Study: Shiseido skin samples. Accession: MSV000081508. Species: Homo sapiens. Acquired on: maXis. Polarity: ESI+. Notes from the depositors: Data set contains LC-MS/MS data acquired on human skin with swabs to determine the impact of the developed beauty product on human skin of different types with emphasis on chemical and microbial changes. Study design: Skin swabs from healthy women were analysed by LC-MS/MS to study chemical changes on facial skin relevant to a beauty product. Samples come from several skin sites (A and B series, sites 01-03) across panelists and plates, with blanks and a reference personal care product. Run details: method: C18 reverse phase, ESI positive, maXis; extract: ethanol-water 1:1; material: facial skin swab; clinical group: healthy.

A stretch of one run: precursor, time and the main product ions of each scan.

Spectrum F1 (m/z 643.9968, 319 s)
pk 89.058 564
pk 133.085 633
pk 199.082 587
pk 203.106 625
pk 214.821 572
pk 253.121 739
pk 264.196 717
pk 265.145 762
pk 268.102 701
pk 316.840 762
pk 319.174 686
pk 337.974 808
pk 399.155 945
pk 410.799 686
pk 417.143 557
pk 497.807 541
pk 525.945 602
pk 531.001 633
pk 539.497 999
pk 541.652 808
pk 545.082 625
pk 548.399 671
pk 573.722 770
pk 616.790 602
pk 636.919 648
pk 641.113 854
pk 641.379 762
pk 642.283 549

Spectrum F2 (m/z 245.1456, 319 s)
pk 110.107 89
pk 110.971 313
pk 149.101 343
pk 201.139 280
pk 203.148 313
pk 213.097 253
pk 223.946 287
pk 226.246 216
pk 245.148 999

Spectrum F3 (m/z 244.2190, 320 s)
pk 109.095 756
pk 188.971 469
pk 215.061 487
pk 227.198 999
pk 228.245 487

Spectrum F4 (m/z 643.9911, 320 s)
pk 89.058 999
pk 94.981 602
pk 117.066 447
pk 133.091 624
pk 159.093 497
pk 164.104 535
pk 175.097 403
pk 217.083 497
pk 220.127 458
pk 262.119 563
pk 283.149 375
pk 283.174 447
pk 306.318 425
pk 336.806 375
pk 349.185 458
pk 385.909 485
pk 394.823 508
pk 399.868 397
pk 411.803 552
pk 495.316 452
pk 532.770 359
pk 543.312 364
pk 546.247 452
pk 552.794 519
pk 597.237 436
pk 605.988 706
pk 611.025 474
pk 618.669 502

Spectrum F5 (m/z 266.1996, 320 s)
pk 194.901 625
pk 204.936 999
pk 212.919 788
pk 212.947 910
pk 230.935 414
pk 234.942 577

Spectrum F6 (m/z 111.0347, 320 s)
pk 74.975 135
pk 98.512 252
pk 99.529 999

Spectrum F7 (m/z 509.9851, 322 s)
pk 99.050 396
pk 103.074 438
pk 117.069 433
pk 133.089 305
pk 147.102 623
pk 189.174 421
pk 191.138 314
pk 192.137 392
pk 274.887 355
pk 283.173 343
pk 287.124 425
pk 331.890 458
pk 350.878 301
pk 368.863 301
pk 391.781 334
pk 395.048 429
pk 409.054 438
pk 424.167 355
pk 439.195 363
pk 453.958 334
pk 461.841 347
pk 485.074 314
pk 498.145 305
pk 498.480 545
pk 498.992 570
pk 499.492 425
pk 500.479 326
pk 507.506 999

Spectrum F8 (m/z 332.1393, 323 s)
pk 99.986 12
pk 105.032 105
pk 106.034 11
pk 149.059 999
pk 150.062 112
pk 151.062 11
pk 160.991 26
pk 205.014 12
pk 215.022 20
pk 227.143 10
pk 228.103 10
pk 249.039 12
pk 315.122 19
pk 327.052 11
pk 330.313 11

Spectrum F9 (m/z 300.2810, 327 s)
pk 187.004 96
pk 200.099 40
pk 208.204 82
pk 234.227 61
pk 252.266 75
pk 253.269 53
pk 262.249 57
pk 263.903 76
pk 264.264 163
pk 265.270 53
pk 281.000 55
pk 282.279 999
pk 283.284 233
pk 298.306 47

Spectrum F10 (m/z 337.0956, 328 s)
pk 191.144 716
pk 218.890 582
pk 248.942 999
pk 254.225 591
pk 281.093 150
pk 283.352 890
pk 292.925 375
pk 297.197 607
pk 297.915 724
pk 320.289 466
pk 320.861 915
pk 321.191 582
pk 335.221 816

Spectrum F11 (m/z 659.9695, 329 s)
pk 131.112 668
pk 133.085 885
pk 185.051 407
pk 189.144 420
pk 207.134 464
pk 254.142 611
pk 387.445 535
pk 393.069 598
pk 433.262 509
pk 437.832 535
pk 438.337 630
pk 439.279 388
pk 445.229 547
pk 447.294 624
pk 462.077 999
pk 468.348 834
pk 480.920 496
pk 482.912 732
pk 506.730 522
pk 509.786 872
pk 524.331 439
pk 556.891 764
pk 561.880 630
pk 615.768 554
pk 639.402 592
pk 643.904 554
pk 644.961 503
pk 657.424 458

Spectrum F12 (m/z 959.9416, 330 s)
pk 87.042 573
pk 89.056 548
pk 133.083 411
pk 177.107 431
pk 224.148 390
pk 285.042 462
pk 288.132 385
pk 353.030 462
pk 354.247 335
pk 416.844 345
pk 498.478 482
pk 527.133 315
pk 578.764 543
pk 634.348 335
pk 650.894 487
pk 675.872 487
pk 681.271 350
pk 694.999 416
pk 735.115 370
pk 795.238 345
pk 824.982 320
pk 837.834 309
pk 846.685 335
pk 855.816 345
pk 858.033 335
pk 914.685 375
pk 949.995 401
pk 957.992 999

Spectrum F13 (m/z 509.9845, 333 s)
pk 85.026 246
pk 163.027 285
pk 209.119 289
pk 215.142 327
pk 233.015 239
pk 250.909 281
pk 309.905 313
pk 317.161 295
pk 319.925 260
pk 332.040 450
pk 339.208 264
pk 341.874 549
pk 342.922 500
pk 344.178 271
pk 359.169 447
pk 360.377 299
pk 370.169 253
pk 395.483 253
pk 433.044 334
pk 442.469 260
pk 453.967 310
pk 462.980 260
pk 477.286 289
pk 490.845 243
pk 493.296 260
pk 498.495 500
pk 499.147 324
pk 507.500 999

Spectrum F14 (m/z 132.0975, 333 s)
pk 86.097 342
pk 113.962 757
pk 132.100 999

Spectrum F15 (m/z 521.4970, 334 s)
pk 99.043 321
pk 118.092 321
pk 143.117 313
pk 153.093 361
pk 155.098 372
pk 171.007 339
pk 184.069 612
pk 184.088 446
pk 185.089 450
pk 237.965 365
pk 245.934 313
pk 306.168 343
pk 306.882 291
pk 311.148 347
pk 324.870 313
pk 359.397 295
pk 392.930 383
pk 395.488 689
pk 454.958 358
pk 459.972 369
pk 469.092 413
pk 469.292 324
pk 480.979 435
pk 498.477 594
pk 502.330 324
pk 507.497 999
pk 511.034 350
pk 519.333 417

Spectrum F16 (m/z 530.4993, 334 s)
pk 96.012 365
pk 101.058 358
pk 133.087 630
pk 223.160 260
pk 225.152 315
pk 256.963 288
pk 284.091 249
pk 285.137 288
pk 287.072 284
pk 294.695 385
pk 313.098 412
pk 322.784 249
pk 337.241 482
pk 359.857 315
pk 360.310 525
pk 392.176 280
pk 392.211 264
pk 433.029 276
pk 473.243 315
pk 480.489 276
pk 488.786 323
pk 491.438 385
pk 498.260 338
pk 498.514 358
pk 507.502 999
pk 509.999 470
pk 527.053 245
pk 527.331 260

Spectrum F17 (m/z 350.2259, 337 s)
pk 140.036 999
pk 140.128 51
pk 141.040 48
pk 142.032 87
pk 177.018 28
pk 195.066 29
pk 197.191 28
pk 203.046 26
pk 231.992 59
pk 268.275 43
pk 271.847 49
pk 277.862 39
pk 280.909 44
pk 282.929 55
pk 283.892 49
pk 291.189 42
pk 331.217 19
pk 333.179 32
pk 334.174 33

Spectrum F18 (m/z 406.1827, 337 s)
pk 138.128 130
pk 228.128 101
pk 255.970 121
pk 277.222 155
pk 293.113 117
pk 295.134 101
pk 298.204 103
pk 306.147 140
pk 311.877 146
pk 314.843 110
pk 325.221 101
pk 348.004 90
pk 351.865 146
pk 361.881 182
pk 369.137 216
pk 376.910 148
pk 386.881 162
pk 387.156 90
pk 388.177 999
pk 388.861 101
pk 388.895 97
pk 389.189 248
pk 389.427 131
pk 390.194 104
pk 390.223 86
pk 391.212 92
pk 404.245 148
pk 404.298 212

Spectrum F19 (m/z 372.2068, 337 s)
pk 137.128 161
pk 162.018 999
pk 164.035 195
pk 225.150 188
pk 227.951 36
pk 241.912 184
pk 247.086 181
pk 258.268 179
pk 268.262 569
pk 279.099 107
pk 308.985 213
pk 313.198 170
pk 318.671 237
pk 333.178 186
pk 337.892 211
pk 354.213 105
pk 367.136 112

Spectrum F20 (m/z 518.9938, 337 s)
pk 153.090 179
pk 184.077 103
pk 205.152 101
pk 225.119 194
pk 231.913 109
pk 259.283 123
pk 280.088 144
pk 301.138 118
pk 335.219 112
pk 348.801 104
pk 360.898 133
pk 395.479 279
pk 404.459 150
pk 447.782 121
pk 459.243 129
pk 498.482 153
pk 498.981 162
pk 499.310 141
pk 507.496 999
pk 508.004 236
pk 508.507 206
pk 510.144 136
pk 516.510 115
pk 517.005 115
pk 517.142 124
pk 517.228 109
pk 517.281 174
pk 517.388 117

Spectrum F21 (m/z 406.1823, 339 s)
pk 136.114 132
pk 216.121 25
pk 221.159 74
pk 223.926 135
pk 227.068 138
pk 232.929 116
pk 251.142 82
pk 298.203 76
pk 314.858 106
pk 315.152 120
pk 320.899 89
pk 327.911 132
pk 333.248 72
pk 334.866 75
pk 341.104 102
pk 345.668 127
pk 361.014 25
pk 370.884 60
pk 375.194 83
pk 384.045 127
pk 385.211 87
pk 387.150 169
pk 387.264 82
pk 387.443 127
pk 388.184 367
pk 388.891 72
pk 389.192 127
pk 406.188 999

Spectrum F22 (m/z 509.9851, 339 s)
pk 95.051 293
pk 131.105 267
pk 149.132 305
pk 180.131 225
pk 225.794 240
pk 251.077 193
pk 265.152 234
pk 281.187 237
pk 293.854 368
pk 300.186 202
pk 313.195 216
pk 330.966 219
pk 339.217 237
pk 382.193 255
pk 392.829 246
pk 402.673 293
pk 413.822 205
pk 427.844 279
pk 434.005 335
pk 449.022 285
pk 487.861 308
pk 488.020 293
pk 491.785 424
pk 493.376 202
pk 498.489 474
pk 498.553 427
pk 507.305 222
pk 507.496 999

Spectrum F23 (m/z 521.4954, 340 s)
pk 104.105 257
pk 184.072 999
pk 210.993 183
pk 231.145 233
pk 250.912 208
pk 310.167 211
pk 319.996 238
pk 340.045 183
pk 340.913 219
pk 347.918 197
pk 365.007 183
pk 374.931 227
pk 382.706 326
pk 389.849 208
pk 408.841 235
pk 425.219 309
pk 435.484 257
pk 441.997 287
pk 446.843 200
pk 465.827 222
pk 498.483 446
pk 507.499 980
pk 507.650 197
pk 508.003 307
pk 511.665 222
pk 517.003 222
pk 517.499 287
pk 519.371 285

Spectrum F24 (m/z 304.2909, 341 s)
pk 91.045 327
pk 91.058 572
pk 123.114 382
pk 138.066 309
pk 175.023 254
pk 184.065 382
pk 192.880 509
pk 192.913 404
pk 198.985 718
pk 212.237 999
pk 213.245 286
pk 235.957 422
pk 248.856 481
pk 286.931 304
pk 287.026 195
pk 294.106 331

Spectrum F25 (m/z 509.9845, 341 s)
pk 133.087 435
pk 137.100 280
pk 156.071 276
pk 167.108 272
pk 175.144 390
pk 188.079 337
pk 223.092 265
pk 235.025 465
pk 247.090 250
pk 251.119 280
pk 305.034 238
pk 309.170 272
pk 310.907 386
pk 325.800 371
pk 339.980 242
pk 373.201 314
pk 382.216 269
pk 386.853 386
pk 392.826 246
pk 420.807 394
pk 421.832 428
pk 451.491 382
pk 451.997 299
pk 498.492 530
pk 498.989 329
pk 499.145 272
pk 507.493 999
pk 508.005 401

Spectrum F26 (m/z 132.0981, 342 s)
pk 90.945 974
pk 113.959 999
pk 123.895 219

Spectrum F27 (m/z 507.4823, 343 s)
pk 177.111 715
pk 208.956 999
pk 230.924 614
pk 248.918 761
pk 277.115 889
pk 279.023 733
pk 304.198 797
pk 323.840 660
pk 329.875 486
pk 343.049 678
pk 351.817 706
pk 359.236 513
pk 369.183 706
pk 380.139 559
pk 391.208 605
pk 399.873 568
pk 414.809 614
pk 423.151 651
pk 426.333 953
pk 434.800 587
pk 434.979 678
pk 442.354 587
pk 464.931 742
pk 487.120 577
pk 498.515 742
pk 498.979 614
pk 500.008 916
pk 505.304 678

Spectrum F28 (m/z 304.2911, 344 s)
pk 91.048 457
pk 111.117 686
pk 131.001 999
pk 179.140 564
pk 212.232 801
pk 216.090 587
pk 260.911 976
pk 263.156 557
pk 286.912 366
pk 293.898 450

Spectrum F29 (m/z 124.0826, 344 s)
pk 89.941 113
pk 105.003 267
pk 114.044 376
pk 124.085 999

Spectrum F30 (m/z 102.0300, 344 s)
pk 84.957 999
pk 88.021 971
pk 97.025 344

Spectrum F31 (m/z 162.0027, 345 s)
pk 161.095 344
pk 161.164 297
pk 162.004 999
pk 162.132 349

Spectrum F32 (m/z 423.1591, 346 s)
pk 93.068 40
pk 214.115 30
pk 215.074 46
pk 222.955 28
pk 238.191 52
pk 240.198 33
pk 277.000 47
pk 280.027 46
pk 296.858 36
pk 303.833 41
pk 317.048 38
pk 318.271 35
pk 318.968 30
pk 339.238 40
pk 351.130 123
pk 356.887 28
pk 369.137 113
pk 370.148 58
pk 371.848 43
pk 378.015 53
pk 387.153 253
pk 388.152 38
pk 405.160 999
pk 405.325 42
pk 406.165 62
pk 406.191 33
pk 406.256 36
pk 417.661 32

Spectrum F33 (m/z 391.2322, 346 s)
pk 76.932 852
pk 99.078 872
pk 109.099 803
pk 216.126 451
pk 252.226 813
pk 254.903 617
pk 256.871 519
pk 291.113 558
pk 292.899 656
pk 312.223 500
pk 313.204 588
pk 336.870 646
pk 357.861 176
pk 364.178 705
pk 369.884 392
pk 388.021 989
pk 389.189 999
pk 389.230 157
pk 389.351 294

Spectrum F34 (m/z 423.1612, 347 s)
pk 85.065 66
pk 175.142 49
pk 184.070 52
pk 205.166 76
pk 240.980 60
pk 259.995 59
pk 277.005 81
pk 284.009 58
pk 314.826 50
pk 318.949 60
pk 351.130 219
pk 352.141 66
pk 357.152 88
pk 369.143 174
pk 370.149 49
pk 378.143 48
pk 383.100 51
pk 383.126 56
pk 387.156 168
pk 387.371 50
pk 388.158 98
pk 402.884 53
pk 405.020 55
pk 405.160 999
pk 405.282 82
pk 406.165 200
pk 407.147 59
pk 418.028 61

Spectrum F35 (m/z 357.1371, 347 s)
pk 131.053 445
pk 175.112 275
pk 190.952 999
pk 193.948 603
pk 247.051 279
pk 263.886 136
pk 289.920 294
pk 296.207 404
pk 331.211 332
pk 339.983 68
pk 348.028 354
pk 355.151 686
pk 355.253 358

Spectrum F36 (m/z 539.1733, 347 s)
pk 95.008 649
pk 147.079 628
pk 175.129 521
pk 272.908 392
pk 309.178 628
pk 331.218 457
pk 357.179 428
pk 389.157 506
pk 394.237 585
pk 409.834 435
pk 418.810 564
pk 423.168 399
pk 431.225 514
pk 431.347 485
pk 438.255 649
pk 468.241 942
pk 470.792 635
pk 475.437 492
pk 480.194 542
pk 480.477 756
pk 498.497 442
pk 507.492 999
pk 511.765 735
pk 515.964 813
pk 518.111 892
pk 519.026 571
pk 536.438 364
pk 536.493 585

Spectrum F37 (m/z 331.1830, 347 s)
pk 199.040 273
pk 207.238 79
pk 209.067 477
pk 230.932 213
pk 253.217 222
pk 263.883 472
pk 301.042 463
pk 308.905 689
pk 313.943 370
pk 314.186 999
pk 314.744 305
pk 325.898 435

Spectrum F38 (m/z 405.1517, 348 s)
pk 101.057 233
pk 148.084 306
pk 222.970 168
pk 223.932 251
pk 223.970 285
pk 257.050 285
pk 278.014 299
pk 280.987 240
pk 286.974 141
pk 287.180 206
pk 289.114 271
pk 291.109 268
pk 303.166 233
pk 305.197 185
pk 316.849 261
pk 319.003 336
pk 326.369 141
pk 329.859 457
pk 335.291 72
pk 350.862 175
pk 351.131 501
pk 370.878 271
pk 379.866 233
pk 385.161 209
pk 387.146 999
pk 388.145 196
pk 394.152 333
pk 405.156 996

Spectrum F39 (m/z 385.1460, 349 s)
pk 203.111 157
pk 205.050 178
pk 207.046 205
pk 215.098 273
pk 229.079 175
pk 241.143 135
pk 243.169 475
pk 259.151 205
pk 279.194 162
pk 283.097 108
pk 287.188 999
pk 305.203 256
pk 306.203 251
pk 306.290 43
pk 333.216 254
pk 339.192 227
pk 349.134 259
pk 367.144 618
pk 367.260 32
pk 367.366 240
pk 368.146 138

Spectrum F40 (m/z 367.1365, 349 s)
pk 175.030 349
pk 192.965 322
pk 223.139 211
pk 242.154 261
pk 243.167 292
pk 244.166 211
pk 258.155 80
pk 261.174 37
pk 268.891 359
pk 287.184 999
pk 295.134 184
pk 298.878 238
pk 305.199 741
pk 306.214 248
pk 307.257 205
pk 323.204 218
pk 325.134 349
pk 327.195 319
pk 331.216 362
pk 350.225 218
pk 363.914 191
pk 365.133 463
pk 365.178 168
pk 365.290 278

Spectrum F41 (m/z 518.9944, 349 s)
pk 150.066 402
pk 165.048 170
pk 202.098 238
pk 212.066 173
pk 218.944 207
pk 228.886 322
pk 252.242 226
pk 272.882 204
pk 323.121 241
pk 372.983 257
pk 385.971 244
pk 411.936 285
pk 451.476 306
pk 454.921 220
pk 455.936 247
pk 468.218 198
pk 468.892 257
pk 475.470 244
pk 487.962 186
pk 498.497 260
pk 498.563 173
pk 498.988 241
pk 502.164 164
pk 507.494 999
pk 509.491 241
pk 517.165 275
pk 517.330 285
pk 517.386 377

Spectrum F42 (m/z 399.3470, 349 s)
pk 296.294 999
pk 297.298 204
pk 298.302 24

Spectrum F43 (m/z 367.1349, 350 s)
pk 101.057 248
pk 151.113 616
pk 192.874 328
pk 243.161 691
pk 249.215 278
pk 259.157 830
pk 261.177 666
pk 269.180 452
pk 277.230 378
pk 279.184 318
pk 287.185 999
pk 287.277 392
pk 288.192 894
pk 301.005 363
pk 305.106 273
pk 305.194 884
pk 306.204 323
pk 307.126 447
pk 324.209 253
pk 332.894 248
pk 341.056 472
pk 345.170 258
pk 346.397 621
pk 349.126 392
pk 351.245 358
pk 352.310 253
pk 357.920 432
pk 365.244 323

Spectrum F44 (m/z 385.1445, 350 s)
pk 158.087 201
pk 225.155 55
pk 241.151 389
pk 242.169 44
pk 243.165 256
pk 244.113 206
pk 251.035 48
pk 261.172 446
pk 269.177 428
pk 274.156 171
pk 278.073 186
pk 286.329 177
pk 287.184 227
pk 288.194 138
pk 305.204 192
pk 306.200 284
pk 325.186 157
pk 336.901 188
pk 344.870 164
pk 348.107 175
pk 349.187 225
pk 350.878 162
pk 361.680 127
pk 367.149 999
pk 368.422 72
pk 369.135 206
pk 370.183 37
pk 377.149 155

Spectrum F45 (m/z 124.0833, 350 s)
pk 106.942 117
pk 124.087 999

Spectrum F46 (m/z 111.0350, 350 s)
pk 79.018 750
pk 88.024 999
pk 94.094 146

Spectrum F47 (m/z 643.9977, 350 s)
pk 89.057 488
pk 90.063 718
pk 156.113 666
pk 159.143 592
pk 168.101 555
pk 178.894 659
pk 219.127 548
pk 253.219 437
pk 257.186 807
pk 261.059 555
pk 335.245 503
pk 353.690 733
pk 377.924 496
pk 383.357 555
pk 404.954 748
pk 465.730 488
pk 476.974 999
pk 497.817 481
pk 500.322 785
pk 505.143 511
pk 556.451 696
pk 559.750 570
pk 583.370 437
pk 615.261 600
pk 616.812 488
pk 621.206 437
pk 624.039 578
pk 641.386 718

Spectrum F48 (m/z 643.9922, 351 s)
pk 132.098 158
pk 197.136 675
pk 209.099 202
pk 323.215 298
pk 324.267 631
pk 331.240 859
pk 335.180 412
pk 337.230 753
pk 350.222 903
pk 369.132 421
pk 386.990 298
pk 413.377 631
pk 415.269 438
pk 420.160 245
pk 430.807 824
pk 455.332 421
pk 455.973 999
pk 477.877 438
pk 524.807 158
pk 527.820 535
pk 538.757 912
pk 583.324 587
pk 593.328 605
pk 601.085 324
pk 612.845 561
pk 630.304 728
pk 641.338 359

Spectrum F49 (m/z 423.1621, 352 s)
pk 152.067 216
pk 184.072 352
pk 195.093 197
pk 196.034 231
pk 231.897 267
pk 285.839 295
pk 315.840 152
pk 318.267 206
pk 332.403 155
pk 332.856 173
pk 342.189 249
pk 352.122 252
pk 357.145 213
pk 362.155 170
pk 369.138 170
pk 386.891 191
pk 387.155 267
pk 388.160 121
pk 395.014 234
pk 403.120 258
pk 404.872 179
pk 405.160 538
pk 405.353 258
pk 405.432 173
pk 406.161 422
pk 411.845 295
pk 421.323 167
pk 423.167 999

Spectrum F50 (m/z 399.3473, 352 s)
pk 85.063 34
pk 97.098 41
pk 201.040 40
pk 204.111 48
pk 248.989 41
pk 269.897 39
pk 289.265 44
pk 293.168 32
pk 294.692 24
pk 296.126 10
pk 296.294 999
pk 296.364 12
pk 297.295 310
pk 297.821 16
pk 297.846 27
pk 298.304 24
pk 335.098 27
pk 335.200 32
pk 341.367 39
pk 343.348 45
pk 368.046 46
pk 369.001 37
pk 375.210 34
pk 380.462 11
pk 380.886 36
pk 381.141 29
pk 381.875 59
pk 397.259 61

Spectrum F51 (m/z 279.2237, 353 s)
pk 81.067 184
pk 95.085 999
pk 96.076 399
pk 109.099 399
pk 123.113 208
pk 136.872 62
pk 137.139 274
pk 162.135 211
pk 163.091 222
pk 165.183 354
pk 173.133 236
pk 183.960 333
pk 185.971 347
pk 192.032 69
pk 209.152 243
pk 223.174 222
pk 224.171 517
pk 233.224 291
pk 242.898 198
pk 248.941 305
pk 250.934 253
pk 261.214 305
pk 267.943 156
pk 277.268 225
